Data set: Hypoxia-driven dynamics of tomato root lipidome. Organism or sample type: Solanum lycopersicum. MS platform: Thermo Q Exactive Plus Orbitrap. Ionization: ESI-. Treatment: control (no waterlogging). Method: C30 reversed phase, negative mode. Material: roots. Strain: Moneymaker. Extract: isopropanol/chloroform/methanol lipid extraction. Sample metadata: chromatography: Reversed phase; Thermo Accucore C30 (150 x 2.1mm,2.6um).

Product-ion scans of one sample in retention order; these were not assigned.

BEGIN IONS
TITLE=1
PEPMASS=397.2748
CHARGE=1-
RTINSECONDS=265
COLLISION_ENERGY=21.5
70.8770 3
128.1690 1
163.0327 12
163.1125 1
221.1554 1
333.9629 1
397.2748 100
END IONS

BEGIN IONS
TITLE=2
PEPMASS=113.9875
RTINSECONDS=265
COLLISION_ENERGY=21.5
53.0218 3
54.9022 4
68.9943 100
69.9976 91
97.9298 74
113.9876 14
END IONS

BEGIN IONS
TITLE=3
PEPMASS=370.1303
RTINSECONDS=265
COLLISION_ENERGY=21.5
66.0060 3
97.9298 7
98.9377 3
99.9243 4
113.9247 7
117.9192 3
125.0217 2
130.9491 2
142.9280 4
156.8738 2
237.8390 3
325.1320 13
370.1306 100
END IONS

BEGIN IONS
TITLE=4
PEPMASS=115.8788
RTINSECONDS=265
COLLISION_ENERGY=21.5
99.9243 100
115.8811 5
END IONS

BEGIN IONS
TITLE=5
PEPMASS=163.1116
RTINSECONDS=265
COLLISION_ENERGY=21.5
68.9524 8
69.9856 91
69.9897 14
101.9229 12
115.1033 10
116.9271 25
118.9228 86
118.9911 47
119.0489 51
119.9222 11
131.0600 27
134.8939 12
142.9239 27
163.1115 100
END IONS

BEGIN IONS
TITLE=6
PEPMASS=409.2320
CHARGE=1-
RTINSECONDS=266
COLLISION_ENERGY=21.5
163.0325 100
409.2318 3
END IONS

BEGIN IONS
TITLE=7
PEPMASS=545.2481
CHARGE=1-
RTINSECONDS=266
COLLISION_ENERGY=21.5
163.0325 12
499.2426 100
END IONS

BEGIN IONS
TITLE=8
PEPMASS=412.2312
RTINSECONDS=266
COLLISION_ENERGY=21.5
112.9842 3
163.0323 15
164.0364 18
165.0282 100
166.0320 50
412.2331 5
END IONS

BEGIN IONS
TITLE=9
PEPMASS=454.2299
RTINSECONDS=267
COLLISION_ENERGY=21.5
68.9940 10
100.9323 17
112.9844 100
113.9874 11
115.9195 56
115.9264 9
144.9222 23
163.0323 21
409.1478 29
429.1622 10
452.7056 11
END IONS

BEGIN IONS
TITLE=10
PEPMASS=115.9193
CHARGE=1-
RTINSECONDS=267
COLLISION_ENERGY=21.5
71.0116 1
71.0158 1
99.9243 11
115.9193 100
END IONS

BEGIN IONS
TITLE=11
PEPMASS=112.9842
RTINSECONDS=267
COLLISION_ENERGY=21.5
68.9942 100
69.6183 3
112.9842 10
END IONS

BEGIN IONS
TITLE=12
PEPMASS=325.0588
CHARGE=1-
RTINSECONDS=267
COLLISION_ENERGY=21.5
161.0168 1
162.0246 28
163.0325 15
293.0860 1
325.0588 100
END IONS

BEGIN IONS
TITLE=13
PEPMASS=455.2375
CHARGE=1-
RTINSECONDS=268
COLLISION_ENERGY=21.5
115.9193 2
163.0325 100
409.2321 21
END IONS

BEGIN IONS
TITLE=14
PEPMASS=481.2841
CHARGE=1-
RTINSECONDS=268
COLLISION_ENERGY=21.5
53.0174 1
70.9803 4
87.0603 1
109.8797 1
112.1362 1
163.0326 2
197.0111 2
283.2640 5
466.2628 1
481.2835 100
END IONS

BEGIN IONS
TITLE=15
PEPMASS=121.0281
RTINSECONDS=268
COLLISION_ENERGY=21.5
71.1552 3
73.5945 2
94.0279 3
97.2653 7
98.4531 2
121.0281 100
END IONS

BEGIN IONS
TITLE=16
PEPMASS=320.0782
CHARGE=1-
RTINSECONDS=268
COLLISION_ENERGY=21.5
57.9731 4
71.0131 10
71.0173 17
99.9510 6
108.0683 5
120.0983 6
134.0059 10
179.9935 46
222.0048 100
275.7865 13
278.0684 72
320.0781 73
END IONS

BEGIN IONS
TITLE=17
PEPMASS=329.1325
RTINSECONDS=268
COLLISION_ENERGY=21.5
68.8802 2
99.9244 30
100.9245 18
163.0325 100
165.9785 14
166.9810 10
323.1730 2
329.1299 67
END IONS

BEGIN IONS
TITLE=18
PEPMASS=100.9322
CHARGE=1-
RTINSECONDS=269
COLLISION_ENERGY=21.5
69.0438 7
100.9321 100
END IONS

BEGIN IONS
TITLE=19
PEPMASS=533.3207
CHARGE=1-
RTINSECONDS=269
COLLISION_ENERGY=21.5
163.0325 100
533.3204 2
END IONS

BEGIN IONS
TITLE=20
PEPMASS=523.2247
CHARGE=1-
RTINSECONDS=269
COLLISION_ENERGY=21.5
68.9942 10
112.9842 100
END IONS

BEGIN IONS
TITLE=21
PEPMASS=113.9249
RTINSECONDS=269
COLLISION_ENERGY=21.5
59.0486 1
68.9942 16
69.9976 14
97.9298 11
113.9249 100
END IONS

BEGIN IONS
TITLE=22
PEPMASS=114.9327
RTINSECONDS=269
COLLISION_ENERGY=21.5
68.9942 6
97.9298 13
99.9243 93
114.9327 100
END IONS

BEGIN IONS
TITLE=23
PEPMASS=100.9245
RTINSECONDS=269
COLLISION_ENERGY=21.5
83.9291 2
100.9246 100
END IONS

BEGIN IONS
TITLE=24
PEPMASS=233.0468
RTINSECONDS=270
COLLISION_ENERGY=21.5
83.0486 5
233.0469 100
END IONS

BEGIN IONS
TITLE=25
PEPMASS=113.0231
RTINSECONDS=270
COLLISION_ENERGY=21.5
68.9942 100
END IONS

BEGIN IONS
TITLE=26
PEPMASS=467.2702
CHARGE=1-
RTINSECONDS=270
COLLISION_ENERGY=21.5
51.9172 1
51.9200 6
146.0475 12
467.2704 100
END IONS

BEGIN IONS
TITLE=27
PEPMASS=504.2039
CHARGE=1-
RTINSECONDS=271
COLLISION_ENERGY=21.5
165.9781 100
END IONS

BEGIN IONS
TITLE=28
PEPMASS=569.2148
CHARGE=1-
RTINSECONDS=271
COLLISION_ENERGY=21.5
100.9322 18
115.9194 47
158.9744 100
163.0323 6
509.3449 7
END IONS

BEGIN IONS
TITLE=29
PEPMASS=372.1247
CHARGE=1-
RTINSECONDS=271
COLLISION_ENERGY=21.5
99.9244 57
100.9321 17
115.9194 37
116.9268 6
144.9224 42
163.0321 2
200.8580 2
327.1270 100
372.1277 5
END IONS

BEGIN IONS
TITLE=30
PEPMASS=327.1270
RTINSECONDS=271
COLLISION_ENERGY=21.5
99.9248 1
100.9326 1
115.9194 2
116.9271 11
162.0246 3
163.0325 2
164.0203 3
164.0329 1
165.0284 1
165.9779 1
283.1368 2
315.1279 1
327.1270 100
END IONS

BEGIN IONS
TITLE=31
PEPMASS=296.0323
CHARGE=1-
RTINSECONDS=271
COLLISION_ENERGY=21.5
247.1234 1
265.9452 1
296.0323 100
END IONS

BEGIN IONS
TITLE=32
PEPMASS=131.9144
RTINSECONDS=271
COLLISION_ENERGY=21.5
99.9243 7
100.9323 5
115.9193 100
END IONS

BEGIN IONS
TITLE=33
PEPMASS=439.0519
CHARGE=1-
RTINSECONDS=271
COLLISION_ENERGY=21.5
68.9941 5
84.9533 3
111.9962 3
112.9842 88
163.0331 5
325.0590 100
390.9717 4
END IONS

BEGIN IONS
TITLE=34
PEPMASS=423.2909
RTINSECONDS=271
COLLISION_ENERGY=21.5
50.0772 2
85.0104 2
163.0326 40
223.9681 2
259.9279 2
312.3594 2
387.2182 2
423.2910 100
END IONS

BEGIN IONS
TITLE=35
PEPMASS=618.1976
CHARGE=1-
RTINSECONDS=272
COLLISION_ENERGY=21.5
67.0717 3
68.9941 5
71.9445 3
89.8971 3
111.0371 4
112.9842 44
135.9935 4
163.0326 100
164.0358 14
165.9782 63
199.7752 4
333.1999 5
469.6824 4
END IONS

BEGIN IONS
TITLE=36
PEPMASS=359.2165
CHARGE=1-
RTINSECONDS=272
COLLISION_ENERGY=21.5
68.9809 2
68.9851 4
147.0553 6
162.0244 5
163.0325 41
297.2338 2
331.2216 25
359.2164 100
END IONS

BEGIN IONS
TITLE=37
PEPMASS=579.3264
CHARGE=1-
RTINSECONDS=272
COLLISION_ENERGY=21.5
163.0325 100
164.0368 3
165.0282 3
523.9507 2
533.3221 11
END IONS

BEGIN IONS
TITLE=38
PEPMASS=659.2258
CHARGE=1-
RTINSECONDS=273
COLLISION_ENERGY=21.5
100.9322 19
115.9193 47
158.9745 100
163.0327 7
165.9780 2
END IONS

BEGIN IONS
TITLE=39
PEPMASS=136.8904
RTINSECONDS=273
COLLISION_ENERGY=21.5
54.3197 2
60.2491 2
70.5874 7
70.5916 5
72.3741 1
89.2043 1
93.0331 30
125.2647 2
128.7074 2
131.3637 2
136.8905 100
END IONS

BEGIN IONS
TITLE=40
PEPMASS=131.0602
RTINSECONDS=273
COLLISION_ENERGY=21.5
83.0542 1
85.0644 2
87.0436 6
98.9379 3
99.9243 13
113.9249 54
131.0602 100
END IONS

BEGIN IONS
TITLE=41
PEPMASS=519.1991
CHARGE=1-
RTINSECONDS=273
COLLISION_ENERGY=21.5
100.9323 9
115.9191 40
158.9746 100
163.0331 27
165.9776 13
166.9803 9
515.5878 7
END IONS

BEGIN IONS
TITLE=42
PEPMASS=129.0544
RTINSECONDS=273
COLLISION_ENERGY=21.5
71.0530 15
84.9376 18
84.9836 36
85.0279 39
99.9244 100
100.0278 18
129.0536 21
END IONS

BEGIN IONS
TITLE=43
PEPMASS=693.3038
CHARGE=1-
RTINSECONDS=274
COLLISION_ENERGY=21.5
68.9180 3
68.9222 10
100.9321 18
115.9193 46
158.9744 100
END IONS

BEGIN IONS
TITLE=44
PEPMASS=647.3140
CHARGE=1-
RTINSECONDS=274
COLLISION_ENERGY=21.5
68.9942 12
112.9842 100
END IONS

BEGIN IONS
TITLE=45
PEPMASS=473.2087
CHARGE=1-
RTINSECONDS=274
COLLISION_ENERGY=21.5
68.9942 7
112.9842 70
115.1190 2
163.0325 100
165.9780 45
166.9814 17
293.8974 2
END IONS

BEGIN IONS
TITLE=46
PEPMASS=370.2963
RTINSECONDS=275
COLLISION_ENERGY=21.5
97.9298 83
113.9248 52
142.9273 39
163.0328 35
313.0593 33
314.0658 30
325.1339 100
370.2948 38
END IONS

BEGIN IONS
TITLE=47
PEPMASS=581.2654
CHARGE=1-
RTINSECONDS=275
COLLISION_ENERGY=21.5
50.9894 3
68.9942 11
75.0361 3
91.0206 4
100.9323 3
112.9842 100
115.9191 5
158.9748 6
163.0330 14
164.0358 6
165.0284 8
207.7774 3
223.0285 6
239.0591 4
377.4538 3
435.3772 3
END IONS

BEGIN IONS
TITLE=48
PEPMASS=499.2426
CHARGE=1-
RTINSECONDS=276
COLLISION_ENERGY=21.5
163.0325 12
163.1123 1
323.1224 4
499.2426 100
END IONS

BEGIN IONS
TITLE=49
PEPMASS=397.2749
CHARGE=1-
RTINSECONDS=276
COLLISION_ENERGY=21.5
163.0325 14
163.1118 1
244.8748 1
293.7919 1
337.2195 1
348.4176 1
397.2750 100
END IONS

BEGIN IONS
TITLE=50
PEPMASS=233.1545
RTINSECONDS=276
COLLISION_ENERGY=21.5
70.8787 1
83.0489 1
163.0321 1
233.1543 100
END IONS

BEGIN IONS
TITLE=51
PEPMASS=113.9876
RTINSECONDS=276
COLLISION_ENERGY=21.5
68.9942 100
69.9976 81
97.9298 72
113.9875 18
END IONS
